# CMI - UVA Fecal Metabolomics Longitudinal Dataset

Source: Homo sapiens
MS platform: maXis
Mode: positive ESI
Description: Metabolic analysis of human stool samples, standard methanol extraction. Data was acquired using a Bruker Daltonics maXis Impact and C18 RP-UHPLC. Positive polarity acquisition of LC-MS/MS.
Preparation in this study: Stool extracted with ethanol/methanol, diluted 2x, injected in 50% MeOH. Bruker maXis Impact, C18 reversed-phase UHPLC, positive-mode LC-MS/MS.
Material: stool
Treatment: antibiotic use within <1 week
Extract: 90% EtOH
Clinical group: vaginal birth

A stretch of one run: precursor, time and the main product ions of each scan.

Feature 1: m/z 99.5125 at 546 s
Mz = 97.0092 I = 100, Mz = 88.0030 I = 38, Mz = 89.0007 I = 38, Mz = 98.0097 I = 27, Mz = 78.9989 I = 13, Mz = 92.9996 I = 10

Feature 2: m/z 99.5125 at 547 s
Mz = 88.0057 I = 100, Mz = 97.0097 I = 79, Mz = 89.0027 I = 25, Mz = 98.0068 I = 23, Mz = 83.9978 I = 6

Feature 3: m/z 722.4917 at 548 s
Mz = 663.4529 I = 100, Mz = 495.2693 I = 80, Mz = 439.2062 I = 77, Mz = 327.0780 I = 67, Mz = 383.1433 I = 39, Mz = 664.4559 I = 31, Mz = 607.3904 I = 28, Mz = 251.0481 I = 27, Mz = 496.2722 I = 25, Mz = 608.3949 I = 23, Mz = 328.0812 I = 20, Mz = 440.2086 I = 19, Mz = 551.3211 I = 15, Mz = 384.1475 I = 13, Mz = 685.4366 I = 10, Mz = 497.2693 I = 8, Mz = 552.3382 I = 8, Mz = 665.4537 I = 7, Mz = 719.5600 I = 5, Mz = 438.2901 I = 4, Mz = 668.3970 I = 4, Mz = 147.1153 I = 4, Mz = 441.2136 I = 4, Mz = 115.0774 I = 4, Mz = 190.1104 I = 4, Mz = 386.1860 I = 4, Mz = 215.0295 I = 4, Mz = 499.2466 I = 4

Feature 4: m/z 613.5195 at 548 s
Mz = 613.5172 I = 100, Mz = 610.3659 I = 27, Mz = 611.3598 I = 11, Mz = 267.1175 I = 6, Mz = 611.2932 I = 6, Mz = 228.0958 I = 4, Mz = 79.0653 I = 4, Mz = 373.3411 I = 4, Mz = 285.0218 I = 3, Mz = 95.0491 I = 3, Mz = 149.0462 I = 3, Mz = 123.0425 I = 3, Mz = 273.1308 I = 3, Mz = 610.6132 I = 3, Mz = 117.0856 I = 3, Mz = 171.1216 I = 3, Mz = 219.1259 I = 3, Mz = 273.1548 I = 3, Mz = 299.0866 I = 3, Mz = 247.0524 I = 3, Mz = 225.1642 I = 3, Mz = 299.2463 I = 3, Mz = 519.4595 I = 3, Mz = 266.9947 I = 3, Mz = 183.0647 I = 3, Mz = 213.8608 I = 3, Mz = 288.1576 I = 3, Mz = 498.2191 I = 3

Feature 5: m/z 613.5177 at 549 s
Mz = 613.5176 I = 100, Mz = 610.3610 I = 27, Mz = 611.3660 I = 8, Mz = 611.2936 I = 6, Mz = 279.1199 I = 5, Mz = 131.0835 I = 5, Mz = 540.4584 I = 5, Mz = 169.0820 I = 5, Mz = 85.1027 I = 5, Mz = 283.2686 I = 5, Mz = 532.7108 I = 5, Mz = 182.8791 I = 4, Mz = 95.0493 I = 4, Mz = 609.8886 I = 4, Mz = 81.0724 I = 4, Mz = 354.3985 I = 4, Mz = 133.0959 I = 4, Mz = 137.0092 I = 4, Mz = 260.0100 I = 4, Mz = 564.3497 I = 4, Mz = 193.0113 I = 4, Mz = 610.5178 I = 4, Mz = 115.0776 I = 3, Mz = 236.9481 I = 3, Mz = 225.0996 I = 3, Mz = 610.4308 I = 3, Mz = 95.0853 I = 3, Mz = 237.1963 I = 3

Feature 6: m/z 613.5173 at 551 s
Mz = 613.5160 I = 100, Mz = 610.3681 I = 19, Mz = 611.3759 I = 17, Mz = 611.3160 I = 5, Mz = 296.1339 I = 5, Mz = 351.1765 I = 5, Mz = 167.0112 I = 5, Mz = 285.2916 I = 5, Mz = 161.1294 I = 4, Mz = 99.0456 I = 4, Mz = 108.0890 I = 4, Mz = 156.9965 I = 4, Mz = 501.4603 I = 4, Mz = 133.0842 I = 4, Mz = 373.1583 I = 4, Mz = 457.3701 I = 4, Mz = 261.0193 I = 3, Mz = 393.8038 I = 3, Mz = 600.5879 I = 3, Mz = 217.1409 I = 3, Mz = 303.1773 I = 3, Mz = 341.1168 I = 3, Mz = 240.0952 I = 3, Mz = 207.0117 I = 3, Mz = 262.0319 I = 3, Mz = 430.1849 I = 3, Mz = 590.9619 I = 3, Mz = 592.6358 I = 3

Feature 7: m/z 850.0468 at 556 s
Mz = 808.0011 I = 100, Mz = 675.9852 I = 14, Mz = 809.0002 I = 14, Mz = 245.9365 I = 9, Mz = 228.9129 I = 9, Mz = 212.9176 I = 8, Mz = 175.9954 I = 8, Mz = 204.1561 I = 7, Mz = 850.0541 I = 7, Mz = 543.9609 I = 7, Mz = 283.2660 I = 6, Mz = 165.9430 I = 5, Mz = 87.0460 I = 5, Mz = 847.6318 I = 5, Mz = 248.9164 I = 5, Mz = 563.9618 I = 5, Mz = 431.9534 I = 4, Mz = 246.9243 I = 4, Mz = 162.9662 I = 4, Mz = 320.9221 I = 4, Mz = 655.9663 I = 4, Mz = 188.9579 I = 4, Mz = 695.9799 I = 4, Mz = 846.6094 I = 4, Mz = 500.9991 I = 4, Mz = 261.9579 I = 4, Mz = 460.9868 I = 4, Mz = 117.0916 I = 4

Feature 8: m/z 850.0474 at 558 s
Mz = 807.9991 I = 100, Mz = 809.0031 I = 23, Mz = 245.9344 I = 17, Mz = 675.9800 I = 10, Mz = 246.9225 I = 8, Mz = 850.0439 I = 7, Mz = 543.9569 I = 7, Mz = 227.9250 I = 7, Mz = 847.6284 I = 7, Mz = 676.9884 I = 6, Mz = 265.2586 I = 6, Mz = 355.0722 I = 6, Mz = 655.9783 I = 6, Mz = 846.6442 I = 6, Mz = 563.9860 I = 5, Mz = 117.0912 I = 5, Mz = 327.9842 I = 5, Mz = 324.9321 I = 4, Mz = 248.9250 I = 4, Mz = 228.9153 I = 4, Mz = 102.0657 I = 4, Mz = 359.9457 I = 4, Mz = 175.9893 I = 4, Mz = 319.9424 I = 4, Mz = 356.0688 I = 3, Mz = 299.9343 I = 3, Mz = 207.9162 I = 3, Mz = 359.0150 I = 3

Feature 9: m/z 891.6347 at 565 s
Mz = 186.1228 I = 100, Mz = 81.0313 I = 96, Mz = 505.3350 I = 94, Mz = 117.0912 I = 89, Mz = 101.0978 I = 73, Mz = 225.0462 I = 71, Mz = 447.2904 I = 70, Mz = 359.0349 I = 67, Mz = 149.0455 I = 67, Mz = 87.0456 I = 65, Mz = 679.4769 I = 62, Mz = 99.0817 I = 59, Mz = 175.1381 I = 59, Mz = 355.0685 I = 57, Mz = 285.0125 I = 55, Mz = 564.3710 I = 47, Mz = 796.5421 I = 47, Mz = 445.1214 I = 46, Mz = 299.0648 I = 43, Mz = 429.0836 I = 40, Mz = 371.1012 I = 39, Mz = 563.3784 I = 39, Mz = 419.0004 I = 37, Mz = 737.5132 I = 37, Mz = 621.4146 I = 36, Mz = 297.0845 I = 35, Mz = 206.1387 I = 34, Mz = 503.3241 I = 34

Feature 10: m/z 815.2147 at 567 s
Mz = 355.0721 I = 100, Mz = 299.0619 I = 57, Mz = 239.0957 I = 49, Mz = 356.0723 I = 35, Mz = 225.0432 I = 23, Mz = 359.0273 I = 20, Mz = 285.0107 I = 17, Mz = 167.0590 I = 17, Mz = 149.0445 I = 15, Mz = 300.0646 I = 15, Mz = 281.0544 I = 15, Mz = 301.0597 I = 13, Mz = 503.1041 I = 13, Mz = 357.0682 I = 13, Mz = 147.0654 I = 10, Mz = 267.0007 I = 10, Mz = 221.0845 I = 10, Mz = 373.0826 I = 9, Mz = 415.0339 I = 8, Mz = 241.0939 I = 7, Mz = 240.0972 I = 7, Mz = 344.9787 I = 7, Mz = 430.0918 I = 7, Mz = 429.0932 I = 7, Mz = 268.9805 I = 7, Mz = 250.9700 I = 6, Mz = 115.0745 I = 6, Mz = 91.0574 I = 6

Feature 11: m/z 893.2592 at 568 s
Mz = 355.0709 I = 100, Mz = 299.0627 I = 86, Mz = 281.0521 I = 51, Mz = 371.1010 I = 45, Mz = 359.0272 I = 41, Mz = 225.0465 I = 36, Mz = 445.1284 I = 33, Mz = 267.0010 I = 33, Mz = 356.0804 I = 33, Mz = 149.0475 I = 31, Mz = 429.0935 I = 31, Mz = 285.0115 I = 30, Mz = 286.0103 I = 30, Mz = 223.0680 I = 29, Mz = 357.0675 I = 29, Mz = 372.1215 I = 26, Mz = 167.0555 I = 25, Mz = 301.0598 I = 23, Mz = 300.0669 I = 22, Mz = 373.0989 I = 21, Mz = 99.0818 I = 20, Mz = 157.1082 I = 20, Mz = 503.1122 I = 19, Mz = 91.0585 I = 18, Mz = 389.2506 I = 18, Mz = 446.1207 I = 17, Mz = 447.1126 I = 17, Mz = 207.0333 I = 17

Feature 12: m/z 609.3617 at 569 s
Mz = 609.3605 I = 100, Mz = 325.3146 I = 11, Mz = 265.2578 I = 9, Mz = 117.0898 I = 8, Mz = 108.0848 I = 8, Mz = 181.1636 I = 7, Mz = 266.2912 I = 6, Mz = 588.6160 I = 6, Mz = 109.1000 I = 6, Mz = 308.2932 I = 5, Mz = 186.0930 I = 5, Mz = 549.3142 I = 5, Mz = 607.6213 I = 5, Mz = 157.1213 I = 5, Mz = 329.3341 I = 4, Mz = 225.1555 I = 4, Mz = 403.2038 I = 4, Mz = 111.1184 I = 4, Mz = 239.0961 I = 4, Mz = 327.3355 I = 4, Mz = 375.1643 I = 4, Mz = 607.5574 I = 4, Mz = 97.0669 I = 4, Mz = 111.0802 I = 4, Mz = 119.0868 I = 4, Mz = 124.0886 I = 4, Mz = 149.0458 I = 4, Mz = 123.0624 I = 3

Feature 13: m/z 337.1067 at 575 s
Mz = 337.1101 I = 100, Mz = 111.0812 I = 10, Mz = 201.8633 I = 8, Mz = 303.3164 I = 7, Mz = 198.1943 I = 7, Mz = 235.2421 I = 7, Mz = 281.0260 I = 7, Mz = 97.1021 I = 7, Mz = 86.0574 I = 7, Mz = 221.0848 I = 7, Mz = 130.9965 I = 6, Mz = 303.2756 I = 6, Mz = 119.0853 I = 6, Mz = 183.0988 I = 6, Mz = 97.0896 I = 6, Mz = 297.1423 I = 6, Mz = 236.0520 I = 5, Mz = 175.0749 I = 5, Mz = 303.2313 I = 5, Mz = 264.1372 I = 5, Mz = 109.1012 I = 4, Mz = 112.1170 I = 4, Mz = 239.2433 I = 4, Mz = 275.1600 I = 4, Mz = 97.0689 I = 3, Mz = 145.0306 I = 3

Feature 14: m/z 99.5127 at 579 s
Mz = 97.0111 I = 100, Mz = 88.0044 I = 64, Mz = 78.9983 I = 37, Mz = 79.9961 I = 22, Mz = 96.9420 I = 13, Mz = 98.0053 I = 9

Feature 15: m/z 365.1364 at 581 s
Mz = 147.1173 I = 100, Mz = 119.0861 I = 95, Mz = 117.9590 I = 89, Mz = 161.1351 I = 89, Mz = 105.0725 I = 83, Mz = 363.1617 I = 77, Mz = 131.0778 I = 68, Mz = 151.1138 I = 64, Mz = 199.0803 I = 64, Mz = 97.0627 I = 59, Mz = 95.0869 I = 58, Mz = 133.1013 I = 56, Mz = 271.2468 I = 56, Mz = 95.0176 I = 55, Mz = 109.1039 I = 52, Mz = 207.9727 I = 52, Mz = 101.0597 I = 50, Mz = 135.1168 I = 50, Mz = 107.0845 I = 49, Mz = 150.9683 I = 49, Mz = 161.0999 I = 49, Mz = 165.0897 I = 49, Mz = 145.9560 I = 45, Mz = 276.8932 I = 42, Mz = 261.1134 I = 41, Mz = 113.1364 I = 39, Mz = 349.2340 I = 39, Mz = 157.0896 I = 38

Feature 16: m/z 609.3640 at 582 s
Mz = 609.3655 I = 100, Mz = 310.3098 I = 12, Mz = 115.0757 I = 10, Mz = 607.5906 I = 9, Mz = 81.0691 I = 8, Mz = 266.2784 I = 8, Mz = 175.1310 I = 8, Mz = 247.2370 I = 7, Mz = 283.2909 I = 7, Mz = 133.0899 I = 7, Mz = 243.0878 I = 6, Mz = 271.1145 I = 6, Mz = 285.0110 I = 6, Mz = 283.2556 I = 6, Mz = 83.0877 I = 5, Mz = 265.2497 I = 5, Mz = 287.1104 I = 5, Mz = 305.0929 I = 5, Mz = 161.1407 I = 5, Mz = 261.1426 I = 5, Mz = 108.0869 I = 5, Mz = 129.0965 I = 5, Mz = 111.0416 I = 4, Mz = 563.3535 I = 4, Mz = 111.0791 I = 4, Mz = 325.3054 I = 4, Mz = 199.1521 I = 4, Mz = 606.6119 I = 4

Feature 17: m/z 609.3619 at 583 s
Mz = 609.3616 I = 100, Mz = 247.2531 I = 7, Mz = 108.0867 I = 6, Mz = 157.1219 I = 6, Mz = 264.2668 I = 6, Mz = 310.3126 I = 6, Mz = 117.0886 I = 5, Mz = 607.6158 I = 5, Mz = 606.6419 I = 5, Mz = 175.1490 I = 5, Mz = 225.0442 I = 4, Mz = 563.3604 I = 4, Mz = 125.0960 I = 4, Mz = 288.1820 I = 4, Mz = 325.3083 I = 4, Mz = 200.1341 I = 4, Mz = 122.1064 I = 4, Mz = 159.1166 I = 4, Mz = 187.1532 I = 3, Mz = 267.2886 I = 3, Mz = 141.0976 I = 3, Mz = 82.0749 I = 3, Mz = 115.0752 I = 3, Mz = 561.3942 I = 3, Mz = 81.0735 I = 3, Mz = 291.0176 I = 3, Mz = 606.4292 I = 3, Mz = 143.0681 I = 3

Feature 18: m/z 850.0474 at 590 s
Mz = 808.0067 I = 100, Mz = 809.0051 I = 17, Mz = 675.9818 I = 13, Mz = 655.9725 I = 6, Mz = 243.9408 I = 6, Mz = 246.9223 I = 4, Mz = 247.9370 I = 4, Mz = 245.9415 I = 4, Mz = 227.9242 I = 4, Mz = 256.9717 I = 3, Mz = 850.0542 I = 3, Mz = 248.9154 I = 3, Mz = 388.9827 I = 3, Mz = 810.0096 I = 3, Mz = 183.9568 I = 3, Mz = 165.9425 I = 2, Mz = 317.9347 I = 2, Mz = 543.9626 I = 2, Mz = 156.0821 I = 2, Mz = 563.9557 I = 2, Mz = 372.0939 I = 2, Mz = 500.9893 I = 2, Mz = 297.9349 I = 2, Mz = 165.1674 I = 2, Mz = 237.9715 I = 2, Mz = 319.9349 I = 2, Mz = 371.1000 I = 2, Mz = 411.9453 I = 2

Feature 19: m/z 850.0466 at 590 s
Mz = 807.9989 I = 100, Mz = 245.9400 I = 14, Mz = 809.0007 I = 14, Mz = 227.9250 I = 11, Mz = 850.0532 I = 7, Mz = 675.9760 I = 6, Mz = 225.9284 I = 6, Mz = 228.9112 I = 6, Mz = 246.9207 I = 4, Mz = 283.2659 I = 4, Mz = 212.9172 I = 4, Mz = 635.9668 I = 4, Mz = 317.9417 I = 3, Mz = 693.9822 I = 3, Mz = 117.0918 I = 3, Mz = 207.9231 I = 3, Mz = 248.9160 I = 3, Mz = 451.9440 I = 3, Mz = 241.9472 I = 3, Mz = 319.9422 I = 3, Mz = 206.1429 I = 3, Mz = 411.9440 I = 3, Mz = 265.2597 I = 3, Mz = 175.9820 I = 3, Mz = 328.9669 I = 3, Mz = 175.1328 I = 3, Mz = 185.9463 I = 3, Mz = 155.9859 I = 2

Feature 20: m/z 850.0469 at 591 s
Mz = 807.9988 I = 100, Mz = 809.0059 I = 14, Mz = 245.9372 I = 11, Mz = 850.0519 I = 10, Mz = 675.9793 I = 7, Mz = 283.2643 I = 7, Mz = 212.9128 I = 6, Mz = 348.9797 I = 6, Mz = 451.9543 I = 4, Mz = 248.9187 I = 4, Mz = 247.9350 I = 4, Mz = 337.9436 I = 4, Mz = 563.9620 I = 3, Mz = 227.9263 I = 3, Mz = 595.3436 I = 3, Mz = 106.9667 I = 3, Mz = 810.9774 I = 3, Mz = 195.1579 I = 2, Mz = 319.9362 I = 2, Mz = 317.9573 I = 2, Mz = 341.0289 I = 2, Mz = 356.0761 I = 2, Mz = 583.9747 I = 2, Mz = 175.9922 I = 2, Mz = 486.3380 I = 2, Mz = 118.0897 I = 2, Mz = 165.9825 I = 2, Mz = 81.0699 I = 2

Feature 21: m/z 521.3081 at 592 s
Mz = 521.3087 I = 100, Mz = 299.0689 I = 22, Mz = 264.2677 I = 18, Mz = 167.0571 I = 11, Mz = 225.0454 I = 11, Mz = 149.0477 I = 10, Mz = 416.0313 I = 7, Mz = 121.0124 I = 7, Mz = 207.0332 I = 7, Mz = 225.1233 I = 7, Mz = 326.9788 I = 7, Mz = 191.0052 I = 6, Mz = 223.0670 I = 6, Mz = 362.0481 I = 6, Mz = 348.9573 I = 6, Mz = 283.0373 I = 6, Mz = 262.2537 I = 5, Mz = 121.0631 I = 5, Mz = 283.2915 I = 5, Mz = 224.0752 I = 5, Mz = 293.2100 I = 5, Mz = 209.0093 I = 5, Mz = 240.0986 I = 5, Mz = 113.0547 I = 5, Mz = 118.9975 I = 5, Mz = 132.0892 I = 5, Mz = 252.2599 I = 5, Mz = 252.8273 I = 5

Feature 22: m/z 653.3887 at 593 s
Mz = 653.3860 I = 100, Mz = 337.1071 I = 24, Mz = 264.2694 I = 14, Mz = 149.0461 I = 8, Mz = 265.2737 I = 7, Mz = 631.6282 I = 7, Mz = 447.2257 I = 6, Mz = 263.2605 I = 6, Mz = 613.6252 I = 6, Mz = 650.6340 I = 6, Mz = 633.6270 I = 5, Mz = 153.0213 I = 5, Mz = 83.0879 I = 5, Mz = 108.0838 I = 5, Mz = 87.0433 I = 4, Mz = 265.1336 I = 4, Mz = 262.2268 I = 4, Mz = 369.1725 I = 4, Mz = 651.6472 I = 4, Mz = 140.9940 I = 4, Mz = 148.0054 I = 4, Mz = 148.9780 I = 4, Mz = 366.3719 I = 4, Mz = 409.2221 I = 4, Mz = 89.0598 I = 4, Mz = 268.1720 I = 4, Mz = 247.0514 I = 4, Mz = 223.0839 I = 4

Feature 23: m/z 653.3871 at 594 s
Mz = 653.3892 I = 100, Mz = 264.2679 I = 11, Mz = 337.1013 I = 9, Mz = 263.2561 I = 7, Mz = 265.2754 I = 6, Mz = 109.1033 I = 5, Mz = 165.9709 I = 4, Mz = 339.3212 I = 4, Mz = 631.6139 I = 4, Mz = 315.1371 I = 3, Mz = 607.3902 I = 3, Mz = 171.0860 I = 3, Mz = 307.1608 I = 3, Mz = 210.8853 I = 3, Mz = 311.2910 I = 3, Mz = 82.0667 I = 3, Mz = 155.0311 I = 3, Mz = 250.2497 I = 3, Mz = 338.1097 I = 3, Mz = 267.0028 I = 3, Mz = 206.9434 I = 3, Mz = 282.2793 I = 3, Mz = 111.1187 I = 3, Mz = 189.0110 I = 3, Mz = 207.1003 I = 3, Mz = 195.0957 I = 3, Mz = 284.2769 I = 3, Mz = 365.1419 I = 3

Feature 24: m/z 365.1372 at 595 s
Mz = 365.1330 I = 100, Mz = 119.0897 I = 18, Mz = 223.1230 I = 11, Mz = 243.0976 I = 9, Mz = 95.0810 I = 9, Mz = 281.8825 I = 9, Mz = 285.2554 I = 8, Mz = 190.0768 I = 8, Mz = 187.0217 I = 7, Mz = 235.1383 I = 7, Mz = 249.1538 I = 7, Mz = 105.0665 I = 7, Mz = 161.9666 I = 7, Mz = 198.0475 I = 7, Mz = 363.1642 I = 7, Mz = 123.1133 I = 6, Mz = 334.2871 I = 6, Mz = 169.0868 I = 6, Mz = 346.2252 I = 4, Mz = 145.0984 I = 4, Mz = 311.1953 I = 4
